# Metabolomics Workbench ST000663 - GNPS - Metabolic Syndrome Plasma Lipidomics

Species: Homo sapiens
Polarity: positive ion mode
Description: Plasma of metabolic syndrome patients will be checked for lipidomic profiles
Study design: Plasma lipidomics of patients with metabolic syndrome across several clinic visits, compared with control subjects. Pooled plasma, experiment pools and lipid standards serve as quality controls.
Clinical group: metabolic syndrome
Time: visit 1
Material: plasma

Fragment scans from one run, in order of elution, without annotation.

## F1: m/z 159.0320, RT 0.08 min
MZ	Abund [%]
98.9701	100.0
56.9625	12.6
54.9848	10.8
71.9490	7.8
141.0809	4.9
116.9798	3.4
115.0477	3.0
126.8843	1.6
116.9923	1.5

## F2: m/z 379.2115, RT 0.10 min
MZ	Abund [%]
214.9535	100.0
256.9668	24.6
232.9646	20.9
172.9409	16.0
274.9810	15.2
258.9389	13.2
149.0220	11.0
145.9066	9.4
258.9639	9.4
256.9980	8.6
275.0119	7.3
186.9350	6.8
196.9441	6.7
154.9331	6.1

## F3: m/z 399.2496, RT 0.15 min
MZ	Abund [%]
399.2544	100.0
338.9673	51.8
299.1585	43.6
256.9665	40.1
356.9781	16.3
213.0541	15.0
199.0723	12.7
292.9952	8.4
250.9433	7.8
374.9664	7.1
294.9420	6.3
269.9112	6.1
128.0638	5.6
214.9526	5.4

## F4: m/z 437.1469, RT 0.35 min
MZ	Abund [%]
207.0787	100.0
235.0837	74.2
180.0699	24.5
190.0536	24.4
206.0711	13.9
178.0663	11.0
192.0571	7.5
153.0592	6.9
191.0610	5.5
256.9484	5.1
203.0454	5.1
365.1312	3.7
205.0629	3.7
419.1074	3.3

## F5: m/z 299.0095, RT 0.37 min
MZ	Abund [%]
135.0033	100.0
299.0114	45.3
217.0863	12.7
186.9997	11.0
130.9415	9.3
238.9960	7.0
216.9993	6.7
104.9911	6.0
258.0822	5.8
80.9510	4.9
258.0998	4.4
229.0616	4.1
180.8874	3.7
217.0200	1.3

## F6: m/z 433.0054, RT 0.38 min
MZ	Abund [%]
268.9967	100.0
186.9953	63.9
433.0037	56.7
291.0391	53.0
104.9922	20.1
373.0440	19.5
275.0654	13.4
351.0029	9.7
307.0136	6.5
388.9943	5.7
112.8960	5.3
284.9725	5.2
180.8927	4.4
150.9854	4.0

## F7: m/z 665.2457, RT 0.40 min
MZ	Abund [%]
665.2451	100.0
529.2051	37.5
315.1311	36.0
307.0126	32.3
333.1057	25.8
315.0974	24.2
501.0304	22.2
511.1998	21.8
629.2347	20.3
291.0378	17.0
528.1926	12.4
188.0690	11.9
605.2372	11.7
485.0569	11.3

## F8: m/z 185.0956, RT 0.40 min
MZ	Abund [%]
141.0609	100.0
170.0627	97.4
153.0600	73.7
152.0530	56.3
169.0551	38.5
154.0689	29.2
142.0692	26.7
115.0469	25.8
155.0745	15.3
151.0458	12.6
126.0834	10.8
128.0547	10.7
127.0456	9.0
155.0393	5.6

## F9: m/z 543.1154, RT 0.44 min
MZ	Abund [%]
543.1183	100.0
291.0392	83.3
275.0664	11.0
307.0172	2.7
378.9245	2.5
400.9002	2.1
290.1119	1.3
160.9001	1.0
313.0946	0.9

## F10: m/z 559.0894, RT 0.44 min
MZ	Abund [%]
559.0873	100.0
307.0122	80.2
291.0422	15.4
329.0728	6.0
275.0638	2.4
499.1420	1.6
160.8989	1.1

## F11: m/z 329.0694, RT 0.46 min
MZ	Abund [%]
329.0691	100.0
269.0463	35.2
255.1125	26.4
223.0346	19.8
98.9761	18.7
275.1945	17.2
297.1208	14.9
241.0488	12.5
305.0706	10.1
287.0616	9.8
257.0569	7.4
227.1147	6.9
212.0939	6.7
287.0498	5.9

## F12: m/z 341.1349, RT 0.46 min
MZ	Abund [%]
341.1369	100.0
280.9474	12.0
165.0758	8.3
152.0598	5.3
229.0422	4.9
324.1436	2.6
236.9430	2.2
324.1296	1.9
323.1547	1.3
267.1130	1.2
218.9549	1.1
98.9740	0.7
